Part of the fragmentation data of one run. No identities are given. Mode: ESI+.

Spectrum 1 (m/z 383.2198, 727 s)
DOMINANT, over 70%: 172.114 / 383.217
MAJOR, 30 to 70%: 116.053
MINOR, 10 to 30%: 173.116
TRACE, up to 10%: 122.101 / 124.124 / 135.002 / 159.113 / 167.900 / 300.242 / 321.132 / 327.232 / 347.189 / 365.278 / 365.309 / 366.272 / 380.205 / 381.265

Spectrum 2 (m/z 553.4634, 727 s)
DOMINANT, over 70%: 553.460
MINOR, 10 to 30%: 175.032 / 265.267 / 392.866 / 537.491 / 550.626
TRACE, up to 10%: 203.086 / 209.918 / 241.156 / 252.265 / 266.283 / 271.242 / 284.985 / 448.947 / 507.504 / 512.840 / 536.503 / 538.518

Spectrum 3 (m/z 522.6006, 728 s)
DOMINANT, over 70%: 522.598
MINOR, 10 to 30%: 184.077 / 278.913
TRACE, up to 10%: 128.953 / 150.128 / 164.135 / 198.074 / 231.882 / 268.271 / 270.325 / 271.314 / 313.221 / 314.215 / 379.274 / 381.339 / 396.412 / 475.017 / 479.347

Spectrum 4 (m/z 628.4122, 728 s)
DOMINANT, over 70%: 628.411
MINOR, 10 to 30%: 135.004 / 209.088 / 210.223 / 213.206 / 221.933 / 243.082 / 244.947 / 247.032 / 283.264 / 299.153 / 309.852 / 335.964 / 341.396 / 544.836 / 565.534 / 596.316 / 603.995

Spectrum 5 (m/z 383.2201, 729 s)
DOMINANT, over 70%: 172.115 / 383.216
MINOR, 10 to 30%: 116.054 / 173.118
TRACE, up to 10%: 106.073 / 117.059 / 118.047 / 132.051 / 135.004 / 142.090 / 156.136 / 173.079 / 174.113 / 175.103 / 224.138 / 341.242 / 343.267 / 381.300

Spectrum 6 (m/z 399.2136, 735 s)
DOMINANT, over 70%: 399.212
MINOR, 10 to 30%: 172.117 / 340.299
TRACE, up to 10%: 130.068 / 240.273 / 241.270 / 243.069 / 265.274 / 278.202 / 284.285 / 288.196 / 351.232 / 365.267 / 369.310 / 377.149 / 378.999 / 381.055 / 397.338

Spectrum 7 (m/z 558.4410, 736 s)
DOMINANT, over 70%: 256.263 / 558.436
MINOR, 10 to 30%: 173.079 / 257.267
TRACE, up to 10%: 102.092 / 135.009 / 172.129 / 174.093 / 256.174 / 258.268 / 265.270 / 295.926 / 308.991 / 339.274 / 365.282 / 425.816 / 477.179 / 538.361

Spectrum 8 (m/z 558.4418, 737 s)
DOMINANT, over 70%: 256.263 / 558.437
MINOR, 10 to 30%: 173.076 / 257.264
TRACE, up to 10%: 102.092 / 103.093 / 140.958 / 174.086 / 203.128 / 212.232 / 256.317 / 258.275 / 421.417 / 424.921 / 457.271 / 539.460 / 555.469 / 556.032

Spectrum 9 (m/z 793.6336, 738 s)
DOMINANT, over 70%: 408.306
MAJOR, 30 to 70%: 221.175 / 250.177
MINOR, 10 to 30%: 178.119 / 184.075 / 266.172 / 409.314
TRACE, up to 10%: 136.073 / 192.134 / 220.168 / 236.163 / 248.161 / 251.184 / 254.169 / 294.165 / 295.170 / 410.305 / 790.592

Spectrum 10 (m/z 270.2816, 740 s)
DOMINANT, over 70%: 270.279
MINOR, 10 to 30%: 217.195
TRACE, up to 10%: 91.055 / 107.086 / 123.115 / 131.088 / 135.124 / 149.133 / 159.116 / 173.126 / 177.158 / 196.063 / 215.185 / 221.903 / 228.155 / 229.187 / 242.105 / 255.085

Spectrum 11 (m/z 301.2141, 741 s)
DOMINANT, over 70%: 301.210
MAJOR, 30 to 70%: 257.248 / 258.251
MINOR, 10 to 30%: 240.239 / 275.257 / 276.259
TRACE, up to 10%: 96.087 / 114.134 / 135.002 / 150.131 / 171.118 / 174.159 / 195.130 / 222.226 / 239.222 / 259.251 / 259.286 / 277.261

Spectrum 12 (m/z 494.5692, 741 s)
DOMINANT, over 70%: 494.564
MINOR, 10 to 30%: 184.074
TRACE, up to 10%: 144.078 / 217.102 / 242.279 / 270.310 / 318.001 / 358.358 / 366.218 / 369.199 / 405.290 / 433.356 / 450.340 / 475.316 / 477.336 / 485.326 / 492.295 / 492.437

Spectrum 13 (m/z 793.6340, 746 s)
DOMINANT, over 70%: 250.175
MAJOR, 30 to 70%: 221.174 / 362.300 / 408.304 / 409.286
MINOR, 10 to 30%: 108.041 / 150.088 / 184.072 / 192.136 / 220.164 / 222.179 / 236.162 / 248.159 / 251.183 / 266.172 / 294.179
TRACE, up to 10%: 95.037 / 135.000

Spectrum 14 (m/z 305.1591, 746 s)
DOMINANT, over 70%: 305.159
MINOR, 10 to 30%: 166.163 / 218.078 / 247.210 / 286.220 / 303.106
TRACE, up to 10%: 169.101 / 181.014 / 195.103 / 245.031 / 256.926 / 259.113 / 264.044 / 267.089 / 275.239 / 287.240 / 302.121 / 303.267

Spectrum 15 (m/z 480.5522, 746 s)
DOMINANT, over 70%: 439.132 / 441.129 / 480.549
MAJOR, 30 to 70%: 116.053 / 440.132
MINOR, 10 to 30%: 119.051 / 140.141 / 172.114 / 173.076 / 204.085 / 222.984 / 226.213 / 242.976 / 255.981 / 271.098 / 442.129 / 447.852 / 478.343

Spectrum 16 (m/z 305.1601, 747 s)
DOMINANT, over 70%: 305.157
TRACE, up to 10%: 107.090 / 155.139 / 175.140 / 188.114 / 188.160 / 194.928 / 196.004 / 249.918 / 269.858 / 285.213 / 300.897 / 303.229

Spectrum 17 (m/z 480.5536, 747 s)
DOMINANT, over 70%: 439.134
MAJOR, 30 to 70%: 440.134 / 441.130
MINOR, 10 to 30%: 116.052 / 140.137 / 148.073 / 172.115 / 174.109 / 204.088 / 226.954 / 424.151 / 442.120 / 443.127
TRACE, up to 10%: 107.967 / 150.126 / 218.004 / 441.230 / 477.332

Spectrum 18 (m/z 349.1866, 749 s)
DOMINANT, over 70%: 349.182
MINOR, 10 to 30%: 119.083 / 173.099 / 264.269 / 306.282 / 333.779
TRACE, up to 10%: 173.975 / 247.101 / 303.225 / 307.276 / 309.198 / 311.231 / 316.297 / 342.261 / 346.308 / 347.201 / 347.288

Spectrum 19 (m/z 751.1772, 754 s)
DOMINANT, over 70%: 184.075 / 311.009
MAJOR, 30 to 70%: 172.116 / 749.534
MINOR, 10 to 30%: 120.967 / 135.003 / 185.076 / 312.009 / 329.022 / 330.015 / 399.199 / 547.091 / 548.084 / 549.085 / 570.519 / 589.569
TRACE, up to 10%: 109.099 / 375.320

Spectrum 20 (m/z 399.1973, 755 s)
DOMINANT, over 70%: 172.116
MINOR, 10 to 30%: 116.054 / 173.119
TRACE, up to 10%: 116.082 / 117.054 / 118.048 / 125.002 / 174.112 / 177.129 / 184.077 / 233.191 / 234.192 / 339.296 / 365.201 / 367.996 / 378.186 / 396.381 / 397.349

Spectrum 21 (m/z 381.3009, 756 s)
DOMINANT, over 70%: 381.297
TRACE, up to 10%: 105.075 / 127.109 / 134.995 / 146.980 / 166.988 / 170.994 / 174.107 / 184.078 / 218.102 / 243.051 / 337.170 / 339.178 / 340.180 / 357.185 / 358.201 / 362.273 / 379.174

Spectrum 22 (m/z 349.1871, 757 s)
DOMINANT, over 70%: 349.183
MINOR, 10 to 30%: 306.276 / 307.282
TRACE, up to 10%: 124.999 / 150.126 / 184.076 / 264.264 / 265.271 / 305.246 / 308.265 / 309.209 / 312.236 / 335.301 / 347.161 / 347.283

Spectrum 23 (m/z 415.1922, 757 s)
DOMINANT, over 70%: 415.189
MINOR, 10 to 30%: 116.053 / 172.115
TRACE, up to 10%: 117.056 / 156.143 / 173.117 / 174.110 / 184.074 / 200.987 / 202.083 / 211.111 / 243.075 / 265.275 / 349.181 / 385.255 / 413.117 / 413.288 / 413.396

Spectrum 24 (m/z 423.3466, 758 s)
DOMINANT, over 70%: 423.344
MINOR, 10 to 30%: 226.948
TRACE, up to 10%: 98.983 / 116.050 / 149.092 / 163.016 / 173.918 / 175.148 / 180.953 / 182.066 / 193.167 / 218.917 / 251.169 / 350.297 / 369.219 / 405.355 / 421.181 / 421.332

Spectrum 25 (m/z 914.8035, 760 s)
DOMINANT, over 70%: 522.594
MAJOR, 30 to 70%: 523.601
MINOR, 10 to 30%: 524.600
TRACE, up to 10%: 116.054 / 172.117 / 196.917 / 200.956 / 206.086 / 244.979 / 316.230 / 369.345 / 381.289 / 415.184 / 417.201 / 447.357 / 457.138 / 523.992 / 777.082

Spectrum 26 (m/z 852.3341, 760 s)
DOMINANT, over 70%: 457.127
MAJOR, 30 to 70%: 455.127 / 456.132 / 458.129
MINOR, 10 to 30%: 128.143 / 156.138 / 172.115 / 354.107 / 397.162 / 415.185 / 447.347 / 459.124 / 473.104 / 849.327 / 850.330
TRACE, up to 10%: 173.119 / 460.135 / 670.613

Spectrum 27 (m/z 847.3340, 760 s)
DOMINANT, over 70%: 455.126 / 457.125
MAJOR, 30 to 70%: 172.115
MINOR, 10 to 30%: 128.144 / 156.139 / 184.076 / 352.106 / 395.162 / 447.353 / 456.132 / 458.126 / 471.104 / 847.323
TRACE, up to 10%: 116.051 / 286.030 / 315.024 / 354.102 / 396.158

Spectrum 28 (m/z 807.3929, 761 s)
DOMINANT, over 70%: 415.186
MAJOR, 30 to 70%: 184.073
MINOR, 10 to 30%: 116.053 / 172.119 / 416.194 / 417.189 / 447.354
TRACE, up to 10%: 146.980 / 268.959 / 276.188 / 282.929 / 300.139 / 373.202 / 430.899 / 461.358 / 522.871 / 637.145 / 772.550

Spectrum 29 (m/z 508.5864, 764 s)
DOMINANT, over 70%: 137.068 / 172.114 / 173.105 / 209.220 / 217.106 / 250.261 / 257.299 / 268.943 / 332.845 / 360.343 / 389.296 / 422.271 / 437.051 / 465.234 / 468.253 / 506.258 / 506.294 / 506.543

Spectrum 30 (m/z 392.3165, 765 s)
DOMINANT, over 70%: 392.313
TRACE, up to 10%: 172.030 / 172.111 / 188.928 / 215.222 / 226.958 / 246.082 / 265.267 / 310.304 / 322.288 / 327.223 / 332.283 / 337.856 / 350.293 / 353.245 / 372.260 / 375.200 / 383.249

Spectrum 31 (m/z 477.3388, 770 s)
DOMINANT, over 70%: 477.334
MAJOR, 30 to 70%: 475.321
MINOR, 10 to 30%: 135.001 / 251.049 / 252.881 / 270.977 / 309.292 / 334.722 / 360.774 / 434.157 / 439.129 / 456.357 / 475.104 / 475.264 / 475.399
TRACE, up to 10%: 184.991 / 225.147 / 349.203

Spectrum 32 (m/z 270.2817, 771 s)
DOMINANT, over 70%: 270.279
MINOR, 10 to 30%: 198.111 / 200.026 / 201.122 / 201.170 / 247.154
TRACE, up to 10%: 128.104 / 135.000 / 143.086 / 145.103 / 166.094 / 171.115 / 175.011 / 177.097 / 184.885 / 228.128 / 245.162 / 268.255

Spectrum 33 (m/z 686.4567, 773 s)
DOMINANT, over 70%: 686.447
MINOR, 10 to 30%: 150.134 / 184.071 / 378.329 / 684.448
TRACE, up to 10%: 200.949 / 216.924 / 247.088 / 312.310 / 334.307 / 339.283 / 378.297 / 481.218 / 481.554 / 619.498 / 683.964 / 684.511 / 684.611

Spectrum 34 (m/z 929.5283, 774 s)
DOMINANT, over 70%: 522.597
MAJOR, 30 to 70%: 523.596 / 542.490
MINOR, 10 to 30%: 128.140 / 172.114 / 173.123 / 244.984 / 409.177 / 431.168 / 514.915 / 517.078 / 520.566 / 666.470 / 667.512 / 682.570 / 725.560 / 726.552 / 794.207

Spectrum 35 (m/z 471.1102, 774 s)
DOMINANT, over 70%: 116.052 / 172.114
MAJOR, 30 to 70%: 265.967 / 268.033 / 286.039 / 431.162
MINOR, 10 to 30%: 128.143 / 200.955 / 227.074 / 260.107 / 264.995 / 265.174 / 270.018 / 328.203 / 344.230 / 431.271 / 432.178 / 468.335

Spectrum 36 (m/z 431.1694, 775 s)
DOMINANT, over 70%: 227.078 / 431.165
MAJOR, 30 to 70%: 226.948 / 228.081
MINOR, 10 to 30%: 166.086 / 172.113 / 229.074 / 245.086
TRACE, up to 10%: 103.053 / 116.054 / 117.057 / 120.077 / 158.963 / 173.118 / 184.069 / 204.092 / 227.956 / 429.285

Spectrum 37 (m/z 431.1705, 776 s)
DOMINANT, over 70%: 227.080 / 431.169
MAJOR, 30 to 70%: 172.117
MINOR, 10 to 30%: 229.078 / 245.090
TRACE, up to 10%: 116.053 / 118.066 / 124.117 / 133.084 / 158.966 / 173.123 / 190.156 / 201.987 / 226.952 / 228.085 / 229.109 / 246.092 / 282.277

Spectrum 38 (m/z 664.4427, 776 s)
DOMINANT, over 70%: 664.444
MINOR, 10 to 30%: 662.456 / 662.679
TRACE, up to 10%: 226.952 / 265.271 / 283.238 / 305.159 / 350.249 / 466.779 / 528.953 / 599.839 / 622.241 / 628.407 / 646.638 / 660.598 / 661.310 / 661.485 / 661.614

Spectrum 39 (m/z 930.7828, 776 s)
DOMINANT, over 70%: 522.603
MAJOR, 30 to 70%: 523.604
MINOR, 10 to 30%: 172.118 / 524.613
TRACE, up to 10%: 116.053 / 146.985 / 174.111 / 227.072 / 409.182 / 431.165 / 542.492 / 543.486 / 666.494 / 725.566 / 726.573 / 727.576 / 793.554 / 868.722

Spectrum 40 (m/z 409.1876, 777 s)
DOMINANT, over 70%: 172.117
MAJOR, 30 to 70%: 116.054
MINOR, 10 to 30%: 184.076 / 204.091
TRACE, up to 10%: 118.068 / 125.002 / 128.141 / 130.073 / 149.091 / 162.038 / 173.120 / 174.115 / 205.093 / 206.088 / 264.273 / 265.275 / 307.235 / 392.272

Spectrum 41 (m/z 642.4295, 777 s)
DOMINANT, over 70%: 642.431
TRACE, up to 10%: 151.152 / 170.026 / 173.078 / 216.933 / 228.200 / 236.065 / 247.098 / 323.910 / 343.234 / 585.512 / 599.477 / 609.450 / 625.960 / 632.155 / 639.646 / 640.442 / 640.608

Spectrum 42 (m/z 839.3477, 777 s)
DOMINANT, over 70%: 431.171
MAJOR, 30 to 70%: 184.076
MINOR, 10 to 30%: 227.081 / 432.175 / 433.165 / 653.614 / 654.621 / 835.672 / 836.679 / 837.682
TRACE, up to 10%: 116.052 / 146.986 / 172.117 / 226.955 / 632.625 / 652.602 / 776.587 / 777.589

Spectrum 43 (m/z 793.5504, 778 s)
DOMINANT, over 70%: 725.567 / 793.550
MAJOR, 30 to 70%: 146.985 / 184.076 / 350.212 / 542.496 / 666.486 / 726.571
MINOR, 10 to 30%: 214.158 / 227.084 / 289.004 / 433.159 / 471.352 / 543.504 / 544.502 / 592.322 / 727.569 / 791.603

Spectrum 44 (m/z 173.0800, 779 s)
DOMINANT, over 70%: 173.077
TRACE, up to 10%: 122.062 / 135.111 / 158.093 / 160.979

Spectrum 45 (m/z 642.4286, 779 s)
DOMINANT, over 70%: 642.422
MINOR, 10 to 30%: 599.507 / 640.537 / 640.926
TRACE, up to 10%: 172.114 / 173.076 / 200.953 / 217.104 / 226.951 / 266.966 / 273.183 / 406.188 / 458.337 / 465.342 / 503.446 / 542.502 / 603.433 / 640.892

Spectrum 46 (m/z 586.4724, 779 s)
DOMINANT, over 70%: 284.294 / 586.467
MINOR, 10 to 30%: 237.087 / 243.101 / 285.299 / 288.247 / 313.031 / 318.321 / 419.217 / 520.435 / 544.456 / 584.383
TRACE, up to 10%: 102.089 / 150.126 / 243.936 / 303.167 / 393.968 / 504.358

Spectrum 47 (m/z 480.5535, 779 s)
DOMINANT, over 70%: 480.549
MINOR, 10 to 30%: 165.088 / 204.091 / 217.097 / 244.228 / 279.146 / 282.272 / 285.227 / 336.191 / 344.861 / 426.322 / 439.322 / 463.348 / 463.824 / 477.414 / 478.335
TRACE, up to 10%: 226.208 / 270.322

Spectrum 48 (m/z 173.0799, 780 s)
DOMINANT, over 70%: 173.079
MINOR, 10 to 30%: 151.941 / 161.118
TRACE, up to 10%: 114.956 / 159.096 / 160.106

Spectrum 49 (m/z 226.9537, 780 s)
DOMINANT, over 70%: 158.964
MAJOR, 30 to 70%: 90.976 / 126.969 / 128.953 / 139.149 / 145.952 / 148.963 / 149.133 / 155.973 / 184.201 / 184.985 / 185.110 / 211.128
MINOR, 10 to 30%: 145.925

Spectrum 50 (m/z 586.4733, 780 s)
DOMINANT, over 70%: 284.295 / 586.467
MINOR, 10 to 30%: 285.296 / 584.513
TRACE, up to 10%: 102.091 / 135.000 / 144.070 / 153.035 / 193.106 / 211.212 / 228.086 / 256.254 / 286.301 / 302.308 / 371.221 / 374.218 / 379.926 / 568.467

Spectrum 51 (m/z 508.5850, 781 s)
DOMINANT, over 70%: 508.578
MINOR, 10 to 30%: 255.187 / 471.101 / 506.229
TRACE, up to 10%: 116.054 / 151.089 / 226.948 / 256.302 / 307.964 / 341.213 / 342.176 / 342.213 / 391.188 / 432.988 / 449.374 / 456.362 / 505.440 / 506.457

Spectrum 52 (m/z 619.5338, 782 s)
DOMINANT, over 70%: 619.525
MINOR, 10 to 30%: 290.013 / 323.265 / 351.962 / 393.975 / 455.988 / 457.980 / 475.996 / 540.008 / 558.016 / 617.302
TRACE, up to 10%: 290.922 / 295.055 / 321.242 / 413.975 / 477.991 / 617.441 / 617.547

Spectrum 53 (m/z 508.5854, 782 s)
DOMINANT, over 70%: 172.118 / 506.231
MAJOR, 30 to 70%: 116.047 / 135.032 / 173.112 / 174.112 / 181.006 / 188.106 / 192.106 / 285.291 / 341.204 / 344.178 / 447.270 / 451.282 / 469.353 / 506.363 / 506.556 / 507.081

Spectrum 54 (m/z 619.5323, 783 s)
DOMINANT, over 70%: 619.524
MINOR, 10 to 30%: 540.006
TRACE, up to 10%: 168.009 / 289.943 / 290.935 / 323.255 / 331.953 / 351.958 / 393.966 / 455.983 / 457.985 / 477.989 / 494.013 / 558.016 / 616.470 / 617.303 / 617.511 / 617.567

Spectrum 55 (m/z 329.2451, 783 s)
DOMINANT, over 70%: 329.244
MINOR, 10 to 30%: 261.130 / 285.281 / 286.283 / 310.311 / 327.231
TRACE, up to 10%: 175.148 / 263.252 / 267.265 / 268.264 / 285.126 / 298.152 / 311.290 / 312.281

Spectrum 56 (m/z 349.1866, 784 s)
DOMINANT, over 70%: 349.182
TRACE, up to 10%: 124.995 / 137.100 / 167.990 / 184.081 / 205.116 / 264.264 / 273.147 / 278.209 / 301.156 / 307.265 / 308.229 / 324.321 / 347.287

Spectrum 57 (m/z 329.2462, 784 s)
DOMINANT, over 70%: 98.109 / 196.130 / 268.268 / 286.282
MAJOR, 30 to 70%: 147.077 / 153.128 / 195.047 / 261.126 / 263.191 / 267.265 / 283.214 / 285.277 / 289.247 / 304.289 / 309.313 / 313.172 / 327.155 / 327.242

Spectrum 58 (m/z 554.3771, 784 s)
DOMINANT, over 70%: 554.371
TRACE, up to 10%: 132.986 / 150.129 / 155.129 / 289.298 / 298.355 / 313.197 / 359.222 / 420.421 / 511.395 / 550.430 / 551.324 / 551.390 / 551.628 / 552.333 / 552.380 / 552.552 / 552.624

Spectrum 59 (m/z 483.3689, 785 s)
DOMINANT, over 70%: 483.363
MINOR, 10 to 30%: 480.548 / 481.354 / 481.556
TRACE, up to 10%: 160.076 / 191.035 / 256.257 / 306.283 / 308.243 / 312.292 / 369.226 / 386.373 / 402.235 / 419.255 / 441.310 / 463.211 / 480.359 / 481.443

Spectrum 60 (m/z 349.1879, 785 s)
DOMINANT, over 70%: 184.073 / 347.346
MAJOR, 30 to 70%: 125.001 / 164.141 / 167.990 / 215.052 / 236.931 / 264.263 / 307.262 / 336.151 / 347.027 / 347.160 / 347.295

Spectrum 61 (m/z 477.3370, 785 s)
DOMINANT, over 70%: 475.325
MINOR, 10 to 30%: 126.045 / 135.002 / 177.055 / 226.948 / 245.072 / 270.977 / 304.200 / 312.303 / 322.178 / 333.180 / 433.339 / 439.139 / 443.323 / 457.323 / 475.101 / 475.393
TRACE, up to 10%: 280.211

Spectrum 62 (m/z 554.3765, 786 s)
DOMINANT, over 70%: 554.372
MAJOR, 30 to 70%: 551.636
MINOR, 10 to 30%: 551.327 / 552.572
TRACE, up to 10%: 205.150 / 212.071 / 216.922 / 220.087 / 232.101 / 331.207 / 362.924 / 390.200 / 490.002 / 507.473 / 513.372 / 515.434 / 551.594 / 552.298

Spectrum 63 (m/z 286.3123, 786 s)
DOMINANT, over 70%: 286.310
MINOR, 10 to 30%: 284.291
TRACE, up to 10%: 109.107 / 110.105 / 113.055 / 158.963 / 218.925 / 238.042 / 256.098 / 268.265 / 268.299 / 271.239 / 284.347

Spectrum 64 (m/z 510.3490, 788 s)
DOMINANT, over 70%: 508.579 / 510.345
TRACE, up to 10%: 173.115 / 200.074 / 215.175 / 254.289 / 256.270 / 256.294 / 298.978 / 311.312 / 344.197 / 433.299 / 463.391 / 468.364 / 471.364 / 478.254 / 493.569 / 508.459

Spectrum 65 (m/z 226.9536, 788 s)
DOMINANT, over 70%: 97.103 / 115.968 / 121.074 / 129.951 / 142.993 / 143.165 / 158.961 / 184.093 / 184.206 / 202.973 / 210.111 / 211.122
MAJOR, 30 to 70%: 111.114 / 167.071 / 183.101 / 184.991 / 191.140 / 225.150

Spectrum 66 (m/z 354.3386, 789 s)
DOMINANT, over 70%: 354.336
MINOR, 10 to 30%: 184.074 / 264.271 / 352.354
TRACE, up to 10%: 98.984 / 104.106 / 112.069 / 125.000 / 135.003 / 185.084 / 243.088 / 257.258 / 265.268 / 267.265 / 270.974 / 313.332 / 328.132 / 331.294

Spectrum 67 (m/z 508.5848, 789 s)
DOMINANT, over 70%: 508.580
MINOR, 10 to 30%: 270.315 / 506.470
TRACE, up to 10%: 116.052 / 134.997 / 153.050 / 165.098 / 172.114 / 175.145 / 196.866 / 200.040 / 245.153 / 300.291 / 308.023 / 465.341 / 475.295 / 506.326 / 506.389

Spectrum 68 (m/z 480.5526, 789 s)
DOMINANT, over 70%: 480.552
MAJOR, 30 to 70%: 478.328
MINOR, 10 to 30%: 133.078 / 169.044 / 198.185 / 215.143 / 218.931 / 226.942 / 275.904 / 296.889 / 296.913 / 413.278 / 417.269 / 437.283 / 466.382 / 477.330 / 478.122 / 478.441

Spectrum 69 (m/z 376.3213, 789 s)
DOMINANT, over 70%: 110.091 / 358.276 / 374.336
MAJOR, 30 to 70%: 184.891 / 256.254 / 284.206 / 317.282 / 322.961 / 332.294 / 373.225 / 374.176

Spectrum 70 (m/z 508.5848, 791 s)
DOMINANT, over 70%: 508.581
MINOR, 10 to 30%: 270.318 / 302.983 / 506.462
TRACE, up to 10%: 91.065 / 125.126 / 161.133 / 166.171 / 212.756 / 216.918 / 217.044 / 236.949 / 257.242 / 301.205 / 381.331 / 422.112 / 467.349 / 472.253

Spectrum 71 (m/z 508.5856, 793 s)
DOMINANT, over 70%: 508.581
MINOR, 10 to 30%: 506.454
TRACE, up to 10%: 156.947 / 166.094 / 201.173 / 216.919 / 257.182 / 270.315 / 272.982 / 282.314 / 284.334 / 306.893 / 333.282 / 368.313 / 381.327 / 442.808 / 486.081 / 506.576

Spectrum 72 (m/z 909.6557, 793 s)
DOMINANT, over 70%: 909.650
MINOR, 10 to 30%: 158.960 / 184.080 / 218.919 / 246.126 / 283.026 / 362.939 / 410.878 / 434.858 / 598.837
TRACE, up to 10%: 216.919 / 245.109 / 294.945 / 466.489 / 830.576 / 838.671 / 840.634 / 907.651

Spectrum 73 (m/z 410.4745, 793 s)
DOMINANT, over 70%: 410.472
MAJOR, 30 to 70%: 184.075
MINOR, 10 to 30%: 136.010 / 149.026 / 171.100 / 218.204 / 234.185 / 264.264 / 265.268 / 341.205 / 343.174 / 396.357 / 398.841 / 399.344 / 408.337
TRACE, up to 10%: 121.101 / 147.111 / 320.010

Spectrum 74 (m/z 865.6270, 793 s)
DOMINANT, over 70%: 865.620
MINOR, 10 to 30%: 184.071
TRACE, up to 10%: 130.067 / 146.983 / 151.128 / 158.965 / 200.953 / 217.109 / 226.951 / 263.233 / 296.917 / 437.280 / 439.139 / 515.909 / 551.327 / 725.553 / 726.570 / 862.643

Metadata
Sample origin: Fusobacterium nucleatum
Acquired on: maXis
Preparation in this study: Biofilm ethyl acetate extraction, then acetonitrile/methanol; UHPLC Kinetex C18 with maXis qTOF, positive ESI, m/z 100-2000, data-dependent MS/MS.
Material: biofilm extract
Data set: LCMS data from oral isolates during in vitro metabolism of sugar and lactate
